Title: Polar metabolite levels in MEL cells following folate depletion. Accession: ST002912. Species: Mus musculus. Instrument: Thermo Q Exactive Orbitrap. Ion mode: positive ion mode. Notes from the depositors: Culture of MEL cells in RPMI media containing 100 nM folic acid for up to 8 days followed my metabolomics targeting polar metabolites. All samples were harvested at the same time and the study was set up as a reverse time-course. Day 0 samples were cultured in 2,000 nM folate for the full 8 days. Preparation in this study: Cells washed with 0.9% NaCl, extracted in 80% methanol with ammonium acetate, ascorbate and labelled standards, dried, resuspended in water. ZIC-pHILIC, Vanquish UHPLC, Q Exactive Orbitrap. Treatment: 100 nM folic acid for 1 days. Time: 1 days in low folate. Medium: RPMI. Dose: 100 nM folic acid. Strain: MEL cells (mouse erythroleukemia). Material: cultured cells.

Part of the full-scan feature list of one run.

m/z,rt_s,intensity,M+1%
184.058,361,4.8e5,-
162.083,361,4.1e5,-
218.113,361,1.1e5,-
200.032,361,9.9e4,-
117.139,361,7.1e4,-
173.092,361,7.0e4,-
123.040,361,6.6e4,-
343.295,361,6.5e4,-
302.196,361,5.8e4,-
138.122,362,9.4e4,-
133.099,362,8.3e4,-
258.169,362,7.3e4,-
162.007,362,7.1e4,-
377.251,362,6.6e4,-
614.481,362,6.3e4,-
102.055,362,6.3e4,-
354.285,362,6.2e4,-
334.124,362,6.0e4,-
171.138,362,5.8e4,-
472.435,362,5.7e4,-
134.109,362,5.6e4,-
269.088,363,2.9e5,-
469.436,363,1.8e5,42
291.069,363,9.6e4,-
304.150,363,6.9e4,-
359.290,363,6.8e4,-
252.119,363,6.8e4,-
160.181,363,6.5e4,-
380.166,363,6.2e4,-
370.233,365,2.4e5,28
254.175,365,8.5e4,-
126.066,365,6.9e4,-
378.357,365,5.7e4,-
782.565,365,5.6e4,-
174.998,366,1.7e5,-
273.048,366,1.1e5,-
162.145,366,7.1e4,-
257.150,366,6.3e4,-
400.207,366,5.8e4,-
253.997,366,5.6e4,-
